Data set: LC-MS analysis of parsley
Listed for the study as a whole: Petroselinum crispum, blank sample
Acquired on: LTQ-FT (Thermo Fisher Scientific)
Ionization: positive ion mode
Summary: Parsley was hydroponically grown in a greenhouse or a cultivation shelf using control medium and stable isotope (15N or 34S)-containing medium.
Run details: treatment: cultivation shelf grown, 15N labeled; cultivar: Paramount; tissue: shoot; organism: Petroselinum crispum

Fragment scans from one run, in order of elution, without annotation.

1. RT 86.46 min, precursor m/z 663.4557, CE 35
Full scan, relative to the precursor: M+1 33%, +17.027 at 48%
strong (>30%): 551.4109 552.3315 607.3210 608.3510

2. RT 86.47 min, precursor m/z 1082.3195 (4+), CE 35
strong (>30%): 916.2556 1179.3022 1246.7385 1253.6593 1270.9148 1304.0723 1304.8690 1839.6594
medium (5-30%): 414.2537 514.6243 786.4318 858.3564 895.5006 1306.3280 1333.7240 1376.0182 1376.8883 1516.8956

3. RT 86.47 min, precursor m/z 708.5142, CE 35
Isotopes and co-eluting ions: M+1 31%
strong (>30%): 663.3644
medium (5-30%): 607.4161

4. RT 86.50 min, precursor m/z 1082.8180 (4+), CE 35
strong (>30%): 916.7441 917.4026 1246.9324 1247.7125 1271.3809 1304.5269
medium (5-30%): 415.3319 851.0023 851.6075 852.6199 918.0955 1034.8840 1248.5791 1261.0029 1305.2290 1313.6492 1333.9611 1377.5472

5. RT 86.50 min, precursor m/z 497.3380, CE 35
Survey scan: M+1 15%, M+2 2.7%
strong (>30%): 185.0179 479.4355

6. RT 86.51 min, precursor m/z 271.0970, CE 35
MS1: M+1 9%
strong (>30%): 203.0096

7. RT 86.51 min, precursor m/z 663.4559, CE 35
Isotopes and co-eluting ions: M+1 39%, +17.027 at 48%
strong (>30%): 551.3030 552.3859 607.3646 608.3693

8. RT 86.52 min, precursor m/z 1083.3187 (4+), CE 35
strong (>30%): 917.3147 918.0822 1247.0769 1247.7546 1248.3945 1304.9817
medium (5-30%): 415.2587 515.4521 851.7396 852.4287 919.0374 1117.7484 1180.1909 1238.8137 1271.6383 1313.5950 1334.2611 1377.7257

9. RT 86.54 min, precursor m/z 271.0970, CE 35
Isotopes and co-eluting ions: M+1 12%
strong (>30%): 203.0079

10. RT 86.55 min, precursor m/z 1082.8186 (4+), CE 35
strong (>30%): 916.7649 917.4572 918.0933 1246.9497 1247.6082 1248.2926 1271.1248 1304.3899 1305.0848
medium (5-30%): 415.3692 785.2653 850.9941 851.9988 859.8838 1233.3888 1271.8757 1328.1783 1333.3585

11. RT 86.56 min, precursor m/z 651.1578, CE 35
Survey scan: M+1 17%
strong (>30%): 271.2021 519.1321
weak (<5%): 565.2027

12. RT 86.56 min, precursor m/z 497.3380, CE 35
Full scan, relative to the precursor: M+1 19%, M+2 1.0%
strong (>30%): 185.0543 479.5096

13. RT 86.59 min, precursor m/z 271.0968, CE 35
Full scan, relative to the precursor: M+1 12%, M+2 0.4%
strong (>30%): 203.0032

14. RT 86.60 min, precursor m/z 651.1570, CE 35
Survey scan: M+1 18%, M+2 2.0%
strong (>30%): 271.1629 519.1574
medium (5-30%): 565.1638
weak (<5%): 433.2816 475.2638

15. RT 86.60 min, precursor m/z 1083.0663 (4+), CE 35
strong (>30%): 917.2649 1247.0442 1247.7720 1304.7915 1334.1665
medium (5-30%): 415.3535 799.5652 851.6923 852.3606 918.1396 1222.8406 1238.5864 1248.5695 1271.3245 1271.9344 1306.2891 1551.4475 1979.0031

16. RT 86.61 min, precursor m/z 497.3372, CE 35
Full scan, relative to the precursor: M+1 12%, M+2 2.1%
strong (>30%): 185.0839 479.3465
medium (5-30%): 441.3215

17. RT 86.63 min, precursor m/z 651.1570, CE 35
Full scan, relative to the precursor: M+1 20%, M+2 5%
strong (>30%): 271.1647 519.1624
medium (5-30%): 433.1205 565.0230

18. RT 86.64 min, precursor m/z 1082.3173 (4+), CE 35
strong (>30%): 917.2664 1247.3711 1248.2678 1271.5601 1304.6414
medium (5-30%): 415.3370 851.0715 852.3260 908.4521 918.2134 1034.6133 1246.2515 1305.4843 1313.6486 1327.9094 1334.4738 1377.8346 1512.1832

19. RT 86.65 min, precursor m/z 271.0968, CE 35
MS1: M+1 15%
strong (>30%): 203.0080 203.9843

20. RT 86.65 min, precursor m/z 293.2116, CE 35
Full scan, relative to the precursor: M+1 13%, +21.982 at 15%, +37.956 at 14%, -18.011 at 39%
strong (>30%): 275.1808
medium (5-30%): 171.0519 257.2452

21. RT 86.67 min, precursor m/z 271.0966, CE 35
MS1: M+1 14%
strong (>30%): 203.0025 204.0651

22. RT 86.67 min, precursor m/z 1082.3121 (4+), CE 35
strong (>30%): 916.8782 917.6462 1247.1093 1247.8088 1305.0659
medium (5-30%): 415.2733 786.3394 851.1926 852.4292 918.5195 1238.8911 1246.4901 1248.7008 1271.7072 1304.1438 1313.3303 1333.9545 1377.4005

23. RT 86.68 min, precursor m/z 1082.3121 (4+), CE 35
strong (>30%): 916.7721 918.0380 1246.8336 1247.8126 1304.3591
medium (5-30%): 415.4671 515.4616 850.4073 852.3198 965.8099 1033.4302 1179.9170 1226.7261 1270.9893 1304.9790 1313.6118 1333.1891 1667.8694

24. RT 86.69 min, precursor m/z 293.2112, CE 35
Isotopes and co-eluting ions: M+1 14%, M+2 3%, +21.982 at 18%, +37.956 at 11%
strong (>30%): 275.1944
medium (5-30%): 170.9849
weak (<5%): 257.2310

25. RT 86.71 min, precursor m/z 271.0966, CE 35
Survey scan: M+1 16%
strong (>30%): 202.9640 204.0168

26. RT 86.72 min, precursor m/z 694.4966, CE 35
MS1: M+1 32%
strong (>30%): 663.4458
medium (5-30%): 607.4001

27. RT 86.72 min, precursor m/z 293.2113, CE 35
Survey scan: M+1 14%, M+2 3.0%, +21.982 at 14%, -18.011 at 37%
strong (>30%): 275.2207
medium (5-30%): 171.0047 257.2410
weak (<5%): 169.0252

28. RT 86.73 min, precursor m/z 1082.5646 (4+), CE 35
strong (>30%): 1246.5658 1247.6152 1304.2488
medium (5-30%): 850.6576 851.6593 909.1521 916.3488 917.3445 918.1471 977.6968 1064.1528 1116.8781 1180.0835 1270.7493 1305.1736 1334.2119 1376.8137 1706.0087

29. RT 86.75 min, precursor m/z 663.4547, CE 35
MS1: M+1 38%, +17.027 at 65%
strong (>30%): 551.4052 607.3452
weak (<5%): 495.3135

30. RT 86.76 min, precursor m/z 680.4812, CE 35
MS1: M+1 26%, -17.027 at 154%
strong (>30%): 545.4208 620.8842 661.9308
medium (5-30%): 276.2027 361.0842 410.1573 479.1907 486.8549 515.4596 550.6430 582.1207 607.3077 612.1597 623.0502 627.3707 633.8963 663.4036 670.9637

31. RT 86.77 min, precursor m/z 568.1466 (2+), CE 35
strong (>30%): 330.9048 364.9882 399.0176 432.8504 534.1554 797.1179
medium (5-30%): 202.9734 271.0648 364.3831 398.3911 499.8671 533.4673 729.1483 796.0595
weak (<5%): 549.2145 795.2477

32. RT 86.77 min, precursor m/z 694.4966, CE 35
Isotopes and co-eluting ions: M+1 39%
strong (>30%): 663.3930
medium (5-30%): 607.4960

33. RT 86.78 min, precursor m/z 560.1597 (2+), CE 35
strong (>30%): 526.2742
medium (5-30%): 203.0031 323.2064 357.0582 390.9938 424.5667 425.2382 492.0249 492.7107 525.5028 781.1625
weak (<5%): 400.0413 433.7209

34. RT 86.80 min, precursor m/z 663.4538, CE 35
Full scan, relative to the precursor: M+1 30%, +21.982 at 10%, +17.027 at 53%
strong (>30%): 551.3824 607.3083
weak (<5%): 495.3607

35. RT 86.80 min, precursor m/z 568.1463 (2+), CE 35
strong (>30%): 330.9633 364.8433 398.9706 432.8323 797.0583
medium (5-30%): 203.0878 271.0675 533.4250 534.1361 729.0898 796.1746
weak (<5%): 499.4362 795.2919

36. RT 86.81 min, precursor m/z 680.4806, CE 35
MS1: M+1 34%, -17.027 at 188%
strong (>30%): 301.0090 544.6835 581.5737 599.9879 662.4430 663.3618
medium (5-30%): 261.1169 399.3531 407.2945 411.3887 449.1447 490.2830 517.5617 557.6910 582.3764 631.6078 634.4980 665.2034

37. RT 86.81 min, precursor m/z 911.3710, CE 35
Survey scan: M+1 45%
strong (>30%): 271.1752 519.2498
medium (5-30%): 433.1295 663.3512 825.1583
weak (<5%): 893.3164

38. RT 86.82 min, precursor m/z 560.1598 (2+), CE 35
strong (>30%): 492.1927 526.0485
medium (5-30%): 203.0496 323.2076 357.1818 391.0295 399.8094 424.9777 433.7925 526.7639 781.0585
weak (<5%): 458.0013

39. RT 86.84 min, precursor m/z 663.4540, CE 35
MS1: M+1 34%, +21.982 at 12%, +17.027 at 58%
strong (>30%): 551.3043 607.3364
medium (5-30%): 495.3604

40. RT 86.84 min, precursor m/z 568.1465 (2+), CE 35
strong (>30%): 330.9844 364.9479 398.8365 432.8127 533.8110 797.0776
medium (5-30%): 203.1108 270.9903 499.6713 549.3519 729.0065 795.2416 796.0912
weak (<5%): 532.9092

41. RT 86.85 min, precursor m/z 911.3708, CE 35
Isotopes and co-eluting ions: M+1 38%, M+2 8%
strong (>30%): 271.1777 519.1988
medium (5-30%): 313.2485 433.1336 663.2983 825.3366
weak (<5%): 475.1862

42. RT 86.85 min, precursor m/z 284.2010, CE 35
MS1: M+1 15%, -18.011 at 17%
strong (>30%): 157.0002 256.2155
medium (5-30%): 122.0109 129.9532 156.0220 158.0681 168.0721 170.0655 172.1044 184.0499 185.0242 186.0305 198.1119 199.0790 200.1102 242.1778 254.2628 266.3016

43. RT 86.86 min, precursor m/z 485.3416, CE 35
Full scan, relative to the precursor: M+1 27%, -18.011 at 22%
strong (>30%): 343.3114 357.4437 359.3524 387.4247 457.4756 467.4349
medium (5-30%): 241.1801 243.0715 315.2867 317.3945 331.3248 341.3844 355.3923 369.2831 373.3305 401.4887 439.4410 443.3998

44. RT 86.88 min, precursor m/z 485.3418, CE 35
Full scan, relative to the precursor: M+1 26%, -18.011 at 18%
strong (>30%): 343.0432 359.3851 387.4576 457.4726 467.3948
medium (5-30%): 231.0074 257.1345 301.2164 315.3000 341.2710 345.3752 369.4387 371.3168 373.4412 386.2755 401.4043 429.4117 439.4841

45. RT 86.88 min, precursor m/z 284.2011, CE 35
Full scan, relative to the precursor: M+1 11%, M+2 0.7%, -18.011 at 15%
strong (>30%): 156.0940 157.0271 256.1622
medium (5-30%): 122.0348 130.0573 158.0098 168.0172 170.0421 172.0947 185.0026 186.0280 198.0540 199.0785 200.1197 242.1870 254.2502 266.2856
weak (<5%): 184.0896

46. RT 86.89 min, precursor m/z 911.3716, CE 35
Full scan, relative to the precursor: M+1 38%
strong (>30%): 271.1429 519.2300
medium (5-30%): 433.1572 663.3478 825.3398
weak (<5%): 893.4198

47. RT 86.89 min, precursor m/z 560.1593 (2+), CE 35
strong (>30%): 526.1909
medium (5-30%): 323.1763 357.0298 391.0645 424.9648 433.6718 458.1568 491.9556 781.1879
weak (<5%): 492.6144

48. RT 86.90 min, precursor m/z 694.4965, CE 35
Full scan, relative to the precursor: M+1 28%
strong (>30%): 663.5026
medium (5-30%): 607.4067 662.9008

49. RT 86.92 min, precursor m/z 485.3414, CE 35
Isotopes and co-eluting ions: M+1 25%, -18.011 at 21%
strong (>30%): 343.3018 359.3687 387.3076 457.5077 467.4032
medium (5-30%): 255.1360 259.1784 331.2177 339.3787 341.3824 355.3696 357.3839 369.3466 383.4498 386.1778 401.4566 429.3673 439.3405

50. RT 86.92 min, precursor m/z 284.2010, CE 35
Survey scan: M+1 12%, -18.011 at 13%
strong (>30%): 155.9647 156.9999 256.1947
medium (5-30%): 122.0106 130.0572 158.0645 168.0498 170.1103 172.0752 184.9991 186.0507 199.1108 200.1685 242.1724 254.1942 266.2397
weak (<5%): 184.1336 198.1135

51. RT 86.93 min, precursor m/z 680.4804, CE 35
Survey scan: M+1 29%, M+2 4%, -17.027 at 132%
strong (>30%): 301.1586 427.7726 432.4705 485.4568 489.3190 567.3978 661.3466 662.3009 663.3036
medium (5-30%): 202.9996 423.5014 464.9302 503.1978 524.4935 545.2414 593.7945 595.7703 657.7806

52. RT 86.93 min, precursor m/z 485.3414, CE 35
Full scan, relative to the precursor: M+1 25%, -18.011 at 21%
strong (>30%): 343.2673 359.3953 360.3792 373.3630 386.3260 387.3364 401.3052 457.4354 458.5161 467.4187 468.4233
medium (5-30%): 255.2524 342.3019 344.3123 357.3754 369.3982 388.3096 430.3242

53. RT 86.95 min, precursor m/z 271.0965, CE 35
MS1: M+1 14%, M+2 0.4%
strong (>30%): 202.9740

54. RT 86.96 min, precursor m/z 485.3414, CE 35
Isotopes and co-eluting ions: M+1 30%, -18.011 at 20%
strong (>30%): 359.3078 387.3293 388.4062 457.5062 467.4291 468.3719
medium (5-30%): 243.2252 245.1312 345.3148 357.3829 360.3546 373.3386 383.4736 386.3582 400.4611 401.3978 429.4614 458.3967

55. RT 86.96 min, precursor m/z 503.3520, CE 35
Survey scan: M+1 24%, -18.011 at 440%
strong (>30%): 485.4996
medium (5-30%): 271.0698 357.3368 358.2668 361.2777 377.3180 435.3445 447.3661 475.4645
weak (<5%): 221.2134 255.2395 299.1031 343.4099 412.8340 421.3211 439.4995 443.4243 449.2368

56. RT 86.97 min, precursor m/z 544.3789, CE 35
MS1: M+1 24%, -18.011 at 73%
strong (>30%): 416.3879 498.5256 526.5427
medium (5-30%): 349.0355 409.0638 430.5048 445.3845 503.5527 508.4850 516.5961 525.7338 527.4537
weak (<5%): 289.3470 325.2596 356.4164 360.4357 417.4382 499.5222

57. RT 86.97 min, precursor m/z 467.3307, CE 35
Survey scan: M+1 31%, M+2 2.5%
strong (>30%): 327.1379 339.2894 341.3376 355.2980 369.3823 383.4070 439.4795 449.5043
medium (5-30%): 255.1203 271.1902 285.2159 297.0919 313.3267 325.2364 353.3849 382.4098 397.4572 425.3512

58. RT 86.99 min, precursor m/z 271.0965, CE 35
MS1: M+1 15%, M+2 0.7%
strong (>30%): 202.9930

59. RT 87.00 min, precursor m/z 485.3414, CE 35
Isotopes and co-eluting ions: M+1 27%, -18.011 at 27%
strong (>30%): 343.3626 357.3204 359.3613 387.4131 458.4459 467.4016 468.3913
medium (5-30%): 229.0706 233.1640 259.2025 273.2086 358.3166 360.3671 369.4074 373.3853 386.2976 388.3324 401.3551

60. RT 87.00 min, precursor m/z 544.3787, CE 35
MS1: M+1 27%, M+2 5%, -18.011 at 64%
strong (>30%): 416.4060 525.8976 526.5472
medium (5-30%): 398.3809 402.4244 408.4171 409.2197 417.2853 418.3853 431.6509 467.3684 483.2637 498.4932 499.5891 503.2766 508.8650 516.3248 527.5012

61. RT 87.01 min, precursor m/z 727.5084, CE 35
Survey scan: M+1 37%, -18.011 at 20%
strong (>30%): 599.5098 671.7109 709.5970
medium (5-30%): 345.2866 429.4829 443.4417 475.4874 501.4971 571.5201 583.4311 585.6208 601.4605 653.8404 673.4624 681.6842 683.5950 699.6504 708.8998

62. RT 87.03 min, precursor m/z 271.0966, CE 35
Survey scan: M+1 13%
strong (>30%): 202.9643

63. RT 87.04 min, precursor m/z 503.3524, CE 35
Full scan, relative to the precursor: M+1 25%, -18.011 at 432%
strong (>30%): 485.3640
medium (5-30%): 205.1371 321.2974 357.1953 358.1481 359.3107 361.3329 377.3359 387.2519 417.4241 418.2710 457.4786 464.7808 467.3082
weak (<5%): 261.2722 363.2675 475.4160

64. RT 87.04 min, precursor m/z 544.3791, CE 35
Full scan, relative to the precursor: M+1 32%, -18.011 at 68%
strong (>30%): 526.5663
medium (5-30%): 372.4360 398.4699 402.1536 416.2725 418.3641 430.1743 434.4766 470.5211 485.2402 488.1893 498.5818 503.3997 516.4588 523.3432 525.5998 527.5552
weak (<5%): 431.0737

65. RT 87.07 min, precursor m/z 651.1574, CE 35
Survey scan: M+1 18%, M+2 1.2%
strong (>30%): 271.1095 519.1257
medium (5-30%): 433.1857 475.1886 565.1008

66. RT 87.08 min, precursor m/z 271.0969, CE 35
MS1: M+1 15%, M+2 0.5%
strong (>30%): 202.9792 204.0131

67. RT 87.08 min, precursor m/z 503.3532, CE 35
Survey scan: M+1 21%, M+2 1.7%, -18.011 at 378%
strong (>30%): 485.5402
medium (5-30%): 217.1750 241.2465 305.3560 349.4235 357.3726 359.3940 377.3062 425.8652 445.1756 467.3537 475.4947 486.5589
weak (<5%): 219.0631 292.9788 309.2838 339.2689 411.3401

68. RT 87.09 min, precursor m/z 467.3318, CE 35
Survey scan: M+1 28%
strong (>30%): 341.3165 355.2791 369.3298 383.3593 439.4939 449.4576
medium (5-30%): 215.2270 253.1281 255.1455 257.0813 325.3155 327.3247 367.2567 368.3287 381.4474 382.2834 397.4391 411.3761

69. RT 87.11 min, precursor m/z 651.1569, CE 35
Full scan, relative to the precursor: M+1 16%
strong (>30%): 271.0237 519.1229
medium (5-30%): 433.1351 565.1537

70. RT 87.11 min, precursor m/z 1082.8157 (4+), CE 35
strong (>30%): 917.3159 1246.5835 1247.4607 1304.6212
medium (5-30%): 415.2522 786.1019 851.5653 909.7325 916.2528 918.3448 1040.1942 1044.0753 1238.5593 1248.2583 1271.1484 1313.0743 1314.0024 1333.8088

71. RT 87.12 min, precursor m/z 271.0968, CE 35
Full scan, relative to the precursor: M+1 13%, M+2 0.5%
strong (>30%): 202.9871 204.0151

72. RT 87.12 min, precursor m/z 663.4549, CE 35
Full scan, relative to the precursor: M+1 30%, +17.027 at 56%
strong (>30%): 551.3683 607.3406 608.4050
medium (5-30%): 552.3422

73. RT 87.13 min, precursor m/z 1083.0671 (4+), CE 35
strong (>30%): 917.2020 1247.3896 1248.3210 1304.9390
medium (5-30%): 415.3457 515.2849 659.4543 786.3290 789.5111 851.8491 852.7629 918.0164 1180.6582 1271.0303 1271.6379 1333.7159 1334.5248 1377.4911

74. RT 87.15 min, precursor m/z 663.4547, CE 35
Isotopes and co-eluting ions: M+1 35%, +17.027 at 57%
strong (>30%): 551.3636 552.2983 607.3941 608.3715
